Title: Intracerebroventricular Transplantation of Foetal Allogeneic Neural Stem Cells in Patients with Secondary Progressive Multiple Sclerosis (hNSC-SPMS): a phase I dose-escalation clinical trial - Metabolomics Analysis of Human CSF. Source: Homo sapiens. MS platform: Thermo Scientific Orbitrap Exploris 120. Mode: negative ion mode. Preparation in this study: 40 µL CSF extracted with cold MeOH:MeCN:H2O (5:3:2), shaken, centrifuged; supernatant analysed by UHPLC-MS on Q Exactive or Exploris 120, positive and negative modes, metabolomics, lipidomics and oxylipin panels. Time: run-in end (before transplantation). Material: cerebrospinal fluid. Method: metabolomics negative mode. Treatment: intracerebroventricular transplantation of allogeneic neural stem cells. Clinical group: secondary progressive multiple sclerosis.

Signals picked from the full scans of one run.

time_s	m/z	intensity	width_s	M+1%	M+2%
4	124.0404	6.3e4	13	-	-
7	93.0207	8.9e4	2	-	-
7	188.9718	1.4e5	6	-	-
12	126.9050	8.3e4	1	-	-
13	188.9718	1.4e5	1	-	-
13	116.9725	1.2e5	29	-	-
13	160.9769	1.3e5	6	-	-
15	93.0207	9.3e4	8	-	-
17	112.9857	1.1e5	25	-	-
17	94.9806	1.2e5	2	-	-
19	126.9051	9.4e4	9	-	-
20	94.9806	1.2e5	2	-	-
22	93.0207	9.4e4	5	-	-
24	94.9807	1.3e5	17	-	-
25	188.9718	1.5e5	4	-	-
26	126.9051	8.9e4	5	-	-
27	121.0295	6.3e4	15	13	-
27	160.9769	1.2e5	15	-	-
28	124.0404	7.3e4	10	-	-
29	87.0088	9.7e4	4	-	-
30	126.9051	8.8e4	6	-	-
31	188.9717	1.4e5	2	-	-
33	325.0654	1.8e5	3	13	-
33	215.5593	1.1e5	4	-	-
33	216.8538	3.1e5	2	-	-
33	87.0088	2.2e5	3	-	-
33	432.1261	7.8e4	4	-	-
33	244.9395	7.3e4	1	-	-
33	217.8539	6.2e4	2	-	-
34	403.0087	3.0e5	2	14	-
34	289.0678	1.7e5	5	-	-
34	286.0762	1.1e5	5	-	-
34	627.2074	8.6e4	3	50	-
34	521.6425	7.5e4	4	-	-
34	302.0518	1.4e5	5	16	-
34	294.9934	1.1e5	3	-	-
34	272.9344	1.1e5	2	-	-
34	482.1612	1.0e5	3	-	-
34	291.9446	9.0e4	2	-	-
34	97.0408	7.3e4	23	-	-
34	134.0473	7.0e4	27	-	-
34	421.0561	6.5e4	2	-	-
34	358.5369	6.3e4	4	-	-
34	184.9548	1.1e6	2	6	3
34	185.9550	1.2e5	2	-	-
34	115.0401	1.1e5	27	-	-
34	118.9421	1.1e5	2	-	-
34	140.9649	9.3e4	2	-	-
34	182.9602	7.4e4	2	-	-
34	109.0408	6.5e4	25	-	-
34	336.9330	6.4e4	2	-	-
34	307.9585	1.1e6	3	8	8
34	290.9451	8.1e5	2	4	58
34	213.0017	2.1e5	2	-	-
34	345.9046	1.4e5	2	14	-
34	314.9270	8.8e4	2	-	-
34	168.9993	8.6e4	3	-	-
34	420.9937	7.5e4	2	-	-
34	240.9337	6.9e4	2	-	-
34	256.9396	6.8e4	2	-	-
35	196.8853	5.5e5	2	-	-
35	401.0508	3.8e5	3	18	6
35	203.9474	2.8e5	3	9	-
35	310.9692	2.5e5	2	14	-
35	294.9404	2.3e5	2	-	-
35	328.9426	2.3e5	2	-	-
35	440.9616	1.1e5	2	-	-
35	461.1462	9.8e4	5	51	-
35	86.0248	9.6e4	27	-	-
35	178.9632	7.2e4	2	-	-
35	404.9287	6.9e4	2	-	-
35	439.9635	6.8e4	2	-	-
35	368.8842	6.6e4	2	-	-
35	355.5769	6.3e4	2	37	-
35	88.9543	6.0e4	2	-	-
35	288.9875	8.0e5	3	8	4
35	438.9664	2.7e5	2	-	-
35	247.9372	2.3e5	2	-	-
35	293.9429	2.0e5	3	-	-
35	310.9533	1.8e5	2	-	-
35	273.0103	1.6e5	2	-	-
35	254.9493	1.4e5	3	-	-
35	274.9722	1.3e5	3	-	-
35	116.9492	1.0e5	3	-	-
35	436.0484	1.0e5	5	-	-
35	178.9507	8.5e4	2	-	-
35	160.9391	7.6e4	2	-	-
35	275.0078	6.5e4	2	-	-
35	312.9533	6.1e4	2	-	-
35	202.9496	9.7e5	3	5	40
35	344.9067	6.9e5	2	7	43
35	98.0248	1.9e5	15	-	-
35	442.8743	1.8e5	2	-	-
35	366.8887	1.6e5	2	-	-
35	326.9341	1.6e5	2	-	-
35	250.9324	1.2e5	2	-	-
35	196.9231	1.1e5	2	-	-
35	330.9380	1.1e5	2	-	-
35	240.8958	9.2e4	2	-	-
35	158.9598	7.8e4	3	-	-
35	494.8863	6.7e4	2	-	-
35	406.9923	1.0e5	2	-	-
35	304.9411	1.0e5	3	-	-
35	444.8697	8.1e4	2	-	-
35	536.9338	7.7e4	2	-	-
35	425.0031	6.3e4	2	-	-
36	136.8917	1.3e6	1	-	-
36	98.9559	4.9e5	4	-	-
36	137.8919	1.8e5	3	-	-
36	304.8981	1.7e5	1	-	-
36	248.9787	1.5e5	4	-	-
36	299.0935	1.1e5	3	-	-
36	189.8542	9.2e4	1	-	-
36	178.9429	8.0e4	1	-	-
36	116.9725	7.8e4	1	-	-
36	126.9050	7.1e4	3	-	-
36	176.9812	6.3e4	2	-	-
36	285.0729	9.4e5	5	-	-
36	237.0074	8.6e5	4	10	-
36	435.0451	6.3e5	4	-	-
36	254.9816	5.1e5	4	-	-
36	216.9094	4.9e5	4	-	-
36	135.8948	4.6e5	2	-	-
36	286.9087	4.6e5	4	-	-
36	188.8565	4.4e5	2	-	-
36	133.0143	3.7e5	3	-	-
36	260.0776	2.7e5	2	-	-
36	174.0409	2.2e5	3	-	-
36	132.9002	2.1e5	3	-	-
36	259.0225	1.9e5	5	-	-
36	152.9863	1.5e5	3	-	-
36	140.9665	1.1e5	3	-	-
36	98.9644	1.0e5	3	-	-
36	330.8419	1.0e5	2	-	-
36	242.0670	9.9e4	4	-	-
36	170.9113	8.2e4	1	-	-
36	261.0728	8.0e4	3	-	-
36	189.4947	7.7e4	4	-	-
36	120.9965	7.0e4	3	-	-
36	336.8590	6.6e4	3	-	-
36	85.0295	6.3e5	4	-	-
36	178.9051	5.4e5	4	-	-
36	112.0121	4.4e5	3	13	-
36	208.8574	3.0e5	2	-	-
36	264.9434	2.3e5	2	-	-
36	210.0286	1.9e5	3	-	-
36	180.9005	1.9e5	2	-	-
36	156.9158	1.7e5	2	-	-
36	209.0126	1.7e5	2	-	-
36	158.9391	1.7e5	1	-	-
36	154.9986	1.5e5	2	-	-
36	293.0450	1.5e5	4	-	-
36	268.8511	1.5e5	1	-	-
36	179.9030	1.4e5	4	-	-
36	242.9913	1.3e5	1	-	-
36	97.9595	1.0e5	4	-	-
36	217.0161	9.3e4	2	-	-
36	207.0146	8.2e4	3	-	-
37	154.9188	4.9e5	2	-	-
37	188.0564	1.6e5	3	-	-
37	248.0234	1.3e5	4	-	-
37	302.0994	1.0e5	5	-	-
37	501.0871	6.7e4	2	-	-
37	252.0183	6.4e4	3	-	-
37	233.0474	6.1e4	1	-	-
37	202.0722	4.2e5	4	-	-
37	130.9986	1.7e5	2	-	-
37	208.9858	1.7e5	4	-	-
37	266.9015	1.2e5	3	-	-
37	66.0098	1.1e5	4	-	-
37	296.7051	1.0e5	2	-	-
37	292.7123	1.0e5	3	-	-
37	187.0419	9.6e4	2	-	-
37	182.8977	8.6e4	3	-	-
37	228.8424	8.6e4	1	-	-
37	154.9062	8.0e4	2	-	-
37	170.0459	6.6e4	2	-	-
37	284.9122	1.3e6	4	7	-
37	274.1045	1.1e6	3	-	-
37	283.9140	4.8e5	4	-	-
37	148.8639	3.4e5	2	-	-
37	558.1676	3.1e5	3	31	-
37	206.8604	3.1e5	2	-	-
37	333.0594	3.1e5	2	-	-
37	174.0125	3.0e5	4	-	-
37	241.0119	2.9e5	2	-	-
37	128.0353	2.7e5	2	-	-
37	88.9880	2.5e5	3	-	-
37	132.9368	2.2e5	2	-	-
37	189.0041	1.9e5	3	-	-
37	599.1942	1.9e5	5	-	-
37	285.9112	1.5e5	4	-	-
37	145.0143	1.5e5	4	-	-
37	199.8050	1.4e5	3	-	-
37	153.8686	1.3e5	2	-	-
37	307.1147	1.2e5	2	-	-
37	228.9935	1.2e5	2	-	-
37	275.1250	1.1e5	2	-	-
37	264.9520	9.6e4	3	-	-
37	220.9157	9.2e4	4	-	-
37	87.0079	6.9e4	3	-	-
37	142.9986	6.5e4	2	-	-
37	147.0299	6.7e5	3	6	-
37	205.0353	5.8e5	4	-	-
37	499.0897	4.2e5	4	32	-
37	209.0303	4.1e5	3	-	-
37	226.9964	3.9e5	3	-	-
37	146.0459	2.8e5	3	-	-
37	264.9055	2.1e5	4	-	-
37	137.0342	1.8e5	3	-	-
37	189.0406	1.7e5	1	-	-
37	355.0881	1.4e5	3	-	-
37	180.9024	1.3e5	3	-	-
37	339.9197	1.1e5	2	-	-
37	355.9841	1.1e5	2	-	-
37	303.9432	9.5e4	4	-	-
37	177.0405	8.8e4	4	-	-
37	543.1590	8.1e4	2	-	-
37	174.0170	7.9e4	3	-	-
37	174.8610	7.2e4	2	-	-
38	267.0722	4.5e5	3	-	-
38	838.0062	2.9e5	2	-	-
38	225.0616	1.5e5	3	-	-
38	98.9668	1.4e5	3	-	-
38	301.9826	1.4e5	2	-	-
38	498.9906	1.3e5	2	-	-
38	784.3366	1.2e5	2	-	-
38	288.7783	1.2e5	3	76	-
38	785.6688	1.2e5	1	-	-
38	870.6802	9.9e4	2	-	-
38	155.8657	9.7e4	3	-	-
38	353.0595	8.6e4	2	-	-
38	873.3419	8.4e4	2	-	-
38	84.0091	8.0e4	3	-	-
38	294.7088	7.2e4	3	-	-
38	341.9156	6.9e4	2	-	-
38	160.0616	6.5e4	3	-	-
38	837.3406	2.8e5	1	-	-
38	481.6596	2.6e5	5	-	-
38	695.9981	2.1e5	2	-	-
38	197.8079	2.1e5	3	-	-
38	231.0987	1.8e5	3	-	-
38	82.9719	1.7e5	3	-	-
38	872.6754	1.4e5	2	-	-
38	632.2042	1.3e5	1	-	-
38	275.1078	1.3e5	3	-	-
38	396.1148	1.3e5	3	-	-
38	330.4814	1.1e5	2	-	-
38	696.6641	1.0e5	2	-	-
38	254.0782	8.0e4	3	-	-
38	676.9987	7.3e4	2	-	-
38	136.8932	7.2e4	2	-	-
38	571.1116	4.6e5	4	-	-
38	193.9790	2.2e5	3	-	-
38	695.3325	2.1e5	1	-	-
38	99.0088	1.8e5	2	-	-
38	195.8109	1.7e5	3	-	-
38	693.3356	1.6e5	2	-	-
38	169.8316	1.5e5	3	-	-
38	204.0335	1.5e5	3	-	-
38	874.0079	1.4e5	2	-	-
38	840.6687	1.4e5	2	-	-
38	802.6703	1.2e5	2	-	-
38	78.9591	1.1e5	5	-	-
38	838.5054	1.0e5	1	-	-
38	125.9464	9.9e4	3	-	-
38	642.3279	9.8e4	2	-	-
38	425.0804	9.0e4	2	-	-
38	328.4842	7.9e4	2	-	-
38	72.9931	7.2e4	3	-	-
38	105.0193	1.1e6	2	-	-
38	171.0064	1.0e6	3	-	-
38	117.0194	2.5e5	4	-	-
38	259.0130	2.2e5	4	-	-
38	836.0094	2.0e5	1	-	-
38	423.0738	1.9e5	3	-	-
38	839.3373	1.4e5	2	-	-
38	132.0303	1.2e5	3	-	-
38	344.0752	1.2e5	3	-	-
38	326.0649	1.2e5	3	-	-
38	834.6777	1.0e5	1	-	-
38	354.9858	9.0e4	1	-	-
38	140.0118	8.4e4	3	-	-
38	173.0456	7.9e4	2	-	-
38	74.9402	6.7e4	2	-	-
39	167.8344	1.1e6	4	-	-
39	497.0929	7.2e5	5	38	-
39	142.9729	4.1e5	3	-	-
39	70.9461	4.1e5	2	-	-
39	140.9759	4.1e5	3	-	-
39	170.8294	3.5e5	3	-	-
39	296.0381	3.3e5	2	-	-
39	195.9760	2.6e5	3	-	-
39	72.9431	2.6e5	3	-	-
39	836.6741	2.4e5	1	95	-
39	87.9726	2.4e5	2	-	-
39	694.0010	2.2e5	1	-	-
39	197.0222	2.1e5	5	-	-
39	197.9732	2.0e5	3	-	-
39	835.3424	1.3e5	2	-	-
39	230.0670	1.1e5	4	-	-
39	640.9975	1.1e5	1	-	-
39	180.8596	1.0e5	2	-	-
39	407.9888	1.0e5	2	-	-
39	123.9494	7.9e4	3	-	-
39	204.8253	8.1e5	1	-	-
39	248.9658	2.4e5	1	-	-
39	365.2464	2.1e5	3	-	-
39	160.8420	1.8e5	1	-	-
39	89.9697	1.5e5	3	-	-
39	178.8588	8.8e4	2	-	-
39	262.7840	1.1e6	1	-	-
39	182.9472	6.9e5	1	-	-
39	184.9443	6.3e5	1	-	-
39	206.8224	3.5e5	1	-	-
39	645.1305	2.4e5	3	60	69
39	572.1118	2.1e5	3	-	-
40	156.8778	7.1e5	1	-	-
40	108.9020	4.4e5	1	-	-
40	284.7750	1.3e6	1	-	-
40	286.7720	1.0e6	1	-	-
40	282.7778	8.3e5	1	-	-
40	260.9792	6.0e5	1	-	-
40	320.9349	5.8e5	1	-	-
40	262.9761	5.7e5	1	-	-
40	124.9914	5.0e5	5	-	-
40	205.0175	7.4e5	1	-	-
41	432.9662	1.2e6	1	-	-
41	403.0211	1.1e6	1	-	-
41	267.0722	9.6e5	2	-	-
41	128.0354	9.4e5	1	-	-
41	219.0455	7.7e5	1	-	-
41	581.0430	7.5e5	1	-	-
41	485.0242	6.2e5	1	-	-
41	690.9942	1.3e6	1	-	-
41	267.0463	1.3e6	1	-	-
41	213.0493	1.2e6	1	-	-
41	523.0012	1.2e6	2	-	-
41	391.0711	1.1e6	1	-	-
41	309.0680	1.1e6	1	-	-
41	403.0834	1.1e6	1	-	-
41	177.0405	1.0e6	1	-	-
41	605.0043	7.2e5	1	-	-
41	513.0553	7.0e5	1	-	-
41	473.0740	6.9e5	1	-	-
41	159.0299	6.7e5	1	-	-
41	772.9966	6.1e5	1	-	-
41	307.0647	5.6e5	1	-	-
41	402.9741	5.4e5	1	-	-
41	200.0541	4.7e5	1	-	-
41	377.0554	4.0e5	1	-	-
41	298.1144	3.8e5	1	-	-
41	229.0695	3.7e5	1	-	-
41	595.0586	3.7e5	1	-	-
41	552.9905	3.1e5	6	-	-
41	325.1253	9.7e5	1	-	-
41	797.0415	8.5e5	1	-	-
41	118.0510	8.2e5	2	-	-
41	343.0622	5.3e5	1	-	-
41	567.0066	5.2e5	1	-	-
41	555.0768	4.9e5	1	-	-
41	194.9887	4.9e5	3	-	-
41	170.0435	4.5e5	1	-	-
41	102.0561	3.4e5	1	-	-
41	903.0049	3.2e5	4	-	-
41	125.0245	3.0e5	3	-	-
41	331.0501	2.9e5	2	-	-
41	133.0507	2.3e5	2	-	-
41	130.0622	1.0e6	1	-	-
41	121.0507	7.3e5	1	-	-
41	376.0715	6.0e5	1	-	-
41	724.9841	6.0e5	4	-	-
41	310.1257	5.9e5	1	-	-
41	235.0200	3.9e5	2	-	-
41	495.0560	2.5e5	1	-	-
41	236.0653	2.1e5	2	-	-
42	154.0622	8.9e5	2	-	-
42	806.9870	3.2e5	4	-	-
42	199.0378	1.2e6	1	-	-
42	348.0654	3.4e5	1	-	-
42	717.0175	1.3e5	2	-	-
42	184.0591	1.3e6	1	-	-
42	85.0295	1.2e6	2	-	-
42	362.0809	1.2e6	1	-	-
42	280.0779	1.2e6	1	-	-
42	233.0303	1.1e6	1	-	-
42	197.0432	1.1e6	1	-	-
42	294.0936	1.1e6	1	-	-
42	310.1508	1.0e6	1	-	-
42	165.0767	8.3e5	1	-	-
42	219.0147	6.2e5	1	-	-
42	191.0197	5.7e5	1	-	-
42	255.0122	5.4e5	1	-	-
42	83.0139	4.9e5	2	-	-
42	353.0726	4.3e5	2	-	-
42	157.0870	3.8e5	1	-	-
42	484.0766	3.4e5	1	-	-
42	183.0275	3.4e5	2	-	-
42	430.0684	3.4e5	1	-	-
42	171.1027	2.0e5	3	-	-
